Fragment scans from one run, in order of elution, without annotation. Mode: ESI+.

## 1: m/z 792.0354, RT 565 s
m/z (Th):
87.0463,117.0900,137.1098,157.1232,175.1339,177.1217,206.1413,339.1744,429.2770,747.4965,789.0545,789.5545,790.0492,792.0307
relative abundance:
169,112,51,169,74,60,70,52,69,68,233,221,117,999

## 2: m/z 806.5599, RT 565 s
m/z (Th):
87.0429,117.0923,157.1186,233.1794,273.1851,287.1850,288.2000,298.2124,380.2519,635.4336,803.6278,804.0825,804.5382,806.5496
relative abundance:
97,78,146,145,81,71,70,70,63,67,63,166,114,999

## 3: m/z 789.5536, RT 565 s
m/z (Th):
99.0797,100.0833,157.1258,158.1270,206.1371,337.1019,769.0338,785.5095,786.0278,786.5566,787.0397,787.1057,787.5328,789.5614
relative abundance:
584,266,331,227,253,275,284,345,772,467,510,236,222,999

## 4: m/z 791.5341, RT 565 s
m/z (Th):
117.0927,190.9015,204.1535,206.1435,337.1053,768.5337,769.0192,787.0457,787.5190,789.0024,789.0527,789.5549,789.7042,791.5320
relative abundance:
166,127,80,106,92,122,71,73,80,80,265,274,88,999

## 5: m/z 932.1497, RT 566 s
m/z (Th):
101.0724,175.1339,183.1298,524.9678,679.4531,795.5353,853.5745,928.1525,928.6482,929.1631,929.6762,930.1816,930.6412,932.1451
relative abundance:
46,59,41,54,45,56,60,101,45,191,271,101,336,999

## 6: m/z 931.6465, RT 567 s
m/z (Th):
117.0902,233.1738,244.1612,337.1078,447.2891,680.4627,737.5001,795.5601,928.1274,928.6696,929.0387,929.1630,929.6644,931.6459
relative abundance:
31,48,34,33,45,45,31,34,51,82,39,235,177,999

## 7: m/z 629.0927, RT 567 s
m/z (Th):
81.0262,87.0439,137.1018,156.1008,175.1335,186.1226,190.9043,228.8233,273.1829,387.2330,626.4328,627.1098,627.4261,629.0954
relative abundance:
49,68,42,39,66,46,86,40,63,52,46,50,40,999

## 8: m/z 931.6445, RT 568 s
m/z (Th):
117.0901,244.1680,337.1105,447.2947,505.3352,561.3611,679.4509,737.4957,795.5407,928.1500,928.6471,929.1678,929.6658,931.6423
relative abundance:
35,30,32,44,31,24,27,26,47,52,39,170,156,999

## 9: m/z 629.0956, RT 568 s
m/z (Th):
87.0446,99.0818,101.0961,117.0916,186.1233,244.1707,313.2040,351.2201,389.2515,576.5610,622.4249,625.9046,627.4595,629.0964
relative abundance:
39,44,35,56,42,39,40,37,54,37,46,54,72,999

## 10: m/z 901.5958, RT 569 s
m/z (Th):
87.0441,115.0738,157.1214,203.1321,229.1418,850.0684,878.5977,879.1022,879.5798,881.5645,899.1213,899.2899,899.6243,901.5983
relative abundance:
105,28,33,54,24,25,107,89,50,25,245,27,325,999

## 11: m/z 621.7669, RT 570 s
m/z (Th):
81.0295,99.0806,117.0906,186.1219,244.1709,247.8334,273.1895,286.8609,302.2041,389.2503,447.2897,505.3334,619.3686,619.4304
relative abundance:
331,546,796,376,358,537,358,352,319,400,441,382,999,373

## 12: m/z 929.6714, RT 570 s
m/z (Th):
117.0919,175.1327,447.2918,505.3368,506.3376,563.3772,621.4169,679.4613,737.4924,738.5089,911.6251,927.6947,928.1540,929.6725
relative abundance:
224,109,129,147,111,199,227,213,109,115,138,107,177,999

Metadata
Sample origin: Homo sapiens
Acquired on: maXis
Sample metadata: material: feces
Title: Danone fermentation study
Tags: fecal, fermentation, fermented foods
Accession: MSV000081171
